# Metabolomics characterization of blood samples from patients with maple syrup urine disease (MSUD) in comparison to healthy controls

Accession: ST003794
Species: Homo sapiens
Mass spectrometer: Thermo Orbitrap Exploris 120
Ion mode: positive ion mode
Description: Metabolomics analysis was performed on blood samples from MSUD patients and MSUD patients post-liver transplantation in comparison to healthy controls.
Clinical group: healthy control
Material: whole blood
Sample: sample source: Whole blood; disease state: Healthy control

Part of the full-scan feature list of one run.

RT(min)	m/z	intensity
0.82	364.0653	4.8e5
0.82	260.0970	4.3e5
0.82	269.1245	3.5e5
0.82	409.1540	3.3e5
0.82	444.0315	2.9e5
0.82	446.1091	2.1e5
0.82	337.0637	2.0e5
0.82	270.0736	1.9e5
0.82	478.1338	1.8e5
0.82	399.0004	1.8e5
0.82	115.0504	1.8e5
0.82	83.0856	1.5e5
0.82	551.1592	1.4e5
0.82	461.9877	1.3e5
0.82	188.1029	1.3e5
0.82	230.1387	1.1e5
0.83	223.6340	1.1e6
0.83	350.0516	1.0e6
0.83	233.0669	9.0e5
0.83	350.1015	8.9e5
0.83	77.4562	7.1e5
0.83	170.0326	3.6e5
0.83	87.2640	2.5e5
0.83	139.0503	2.2e5
0.83	86.0966	1.7e5
0.83	77.5677	1.2e5
0.83	514.0377	1.1e5
0.83	495.0057	1.1e5
0.83	712.1126	1.1e5
0.83	716.0747	1.1e5
0.83	493.0053	1.0e5
0.83	185.0305	8.4e5
0.83	293.0892	6.1e5
0.83	239.0201	5.1e5
0.83	368.0275	5.0e5
0.83	174.9913	4.6e5
0.83	97.0277	3.9e5
0.83	193.0019	3.7e5
0.83	376.0139	2.1e5
0.83	142.0248	2.0e5
0.83	247.0064	1.8e5
0.83	377.0144	1.5e5
0.83	133.0496	1.5e5
0.83	454.9843	1.4e5
0.83	287.0236	1.3e5
0.83	97.0289	1.2e5
0.83	519.0526	1.2e5
0.83	187.9851	1.1e5
0.83	415.0013	1.1e5
0.84	615.0138	6.6e5
0.84	694.0568	6.5e5
0.84	387.0102	5.0e5
0.84	719.0848	3.2e5
0.84	689.0506	2.7e5
0.84	248.0064	2.6e5
0.84	368.1119	2.3e5
0.84	555.0300	2.3e5
0.84	159.0138	1.9e5
0.84	270.9985	1.7e5
0.84	207.9663	1.7e5
0.84	249.0042	1.3e5
0.84	272.9697	1.3e5
0.84	571.0020	1.2e5
0.84	248.0254	1.2e5
0.84	753.0219	1.1e5
0.84	351.0973	1.1e5
0.84	735.0487	2.7e5
0.84	94.5153	1.4e5
0.84	231.0313	1.1e5
0.84	177.0244	2.9e5
0.84	205.1202	1.5e5
0.84	434.9950	1.3e5
0.84	285.9933	1.1e5
0.85	441.1108	2.4e5
0.85	302.1166	1.9e5
0.85	491.9974	1.8e5
0.85	188.0230	1.5e5
0.85	205.0287	1.3e5
0.85	526.8370	1.1e5
0.85	84.0809	1.0e6
0.85	221.0590	6.0e5
0.85	233.9820	3.1e5
0.85	103.5207	2.9e5
0.85	650.9465	1.8e5
0.86	115.0286	2.5e5
0.86	371.0363	1.4e6
0.86	409.9097	2.5e5
0.87	223.5228	8.4e5
0.87	349.0430	3.6e5
0.87	169.0607	2.3e5
0.87	590.0900	2.0e5
0.87	448.9792	1.5e5
0.87	468.0574	1.3e5
0.87	230.9824	1.1e5
0.87	525.2807	1.1e5
0.87	498.1055	1.0e6
0.87	166.0532	8.3e5
0.87	332.5618	2.8e5
0.87	214.5175	2.7e5
0.87	654.1409	1.2e5
0.87	347.0177	1.1e5
0.88	259.0938	1.1e6
0.88	485.0930	8.1e5
0.88	180.6157	5.8e5
0.88	182.1036	3.1e5
0.88	280.1389	2.2e5
0.88	360.2244	2.0e5
0.88	290.0802	2.0e5
0.88	102.0552	2.0e5
0.88	678.1208	1.5e5
0.88	142.0863	1.5e5
0.88	342.6242	1.5e5
0.88	664.1171	1.3e5
0.88	199.6417	1.3e5
0.88	694.0859	1.1e5
0.88	273.0843	1.5e6
0.88	282.1196	9.9e5
0.88	138.0429	5.8e5
0.88	306.0933	5.3e5
0.88	124.0525	5.3e5
0.88	278.0805	4.8e5
0.88	159.0278	4.1e5
0.88	233.0591	3.7e5
0.88	199.1133	3.2e5
0.88	218.7905	2.6e5
0.88	151.0577	2.5e5
0.88	72.9047	2.1e5
0.88	131.0340	2.1e5
0.88	327.6818	1.8e5
0.88	76.0211	1.8e5
0.88	226.0822	1.7e5
0.88	613.1772	1.6e5
0.88	461.2719	1.4e5
0.88	482.0481	1.3e5
0.88	232.5091	1.2e5
0.88	444.1295	1.2e5
0.88	263.0875	1.2e5
0.88	245.0591	1.1e5
0.88	365.1278	1.1e5
0.88	184.0605	1.1e5
0.89	309.0891	1.2e6
0.89	201.0870	1.1e6
0.89	102.1279	8.6e5
0.89	166.0723	6.5e5
0.89	231.1395	6.3e5
0.89	77.0231	4.2e5
0.89	172.0968	3.7e5
0.89	364.1174	1.8e5
0.89	162.0220	1.8e5
0.89	351.1583	1.7e5
0.89	170.1175	1.7e5
0.89	85.0285	1.4e5
0.89	346.0379	1.3e5
0.89	345.6147	1.2e5
0.89	342.1311	1.1e5
0.89	330.0730	1.0e6
0.89	179.0484	9.4e5
0.89	600.1820	6.3e5
0.89	234.0972	5.9e5
0.89	653.0933	3.9e5
0.89	214.6470	3.6e5
0.89	201.1233	2.6e5
0.89	307.0837	2.6e5
0.89	300.2030	2.1e5
0.89	215.1487	1.9e5
0.89	175.0016	1.5e5
0.89	232.5980	1.5e5
0.89	295.0660	1.5e5
0.89	291.0645	1.3e5
0.89	182.5279	1.2e5
0.89	99.0443	1.1e5
0.89	434.5029	1.1e5
0.89	247.1288	5.3e5
0.89	129.0184	4.5e5
0.89	346.0471	3.1e5
0.89	231.0975	3.1e5
0.89	287.1002	2.0e5
0.89	292.1329	2.0e5
0.89	276.1189	1.6e5
0.89	216.0865	1.2e5
0.90	90.5260	1.4e6
0.90	215.0162	7.0e5
0.90	352.1172	6.9e5
0.90	215.1390	4.9e5
0.90	147.0288	2.5e5
0.90	175.0236	1.8e5
0.90	193.0342	1.7e5
0.90	186.0761	1.6e5
0.90	194.1175	1.4e5
0.90	242.9825	1.2e5
0.90	152.0706	1.0e5
0.90	210.0608	5.3e5
0.90	230.1518	2.1e5
0.90	183.0675	2.1e5
0.90	157.0131	1.6e5
0.90	361.2221	1.3e5
0.90	86.0602	1.2e5
0.90	320.0911	1.1e5
0.91	383.1384	1.2e6
0.91	175.1077	4.8e5
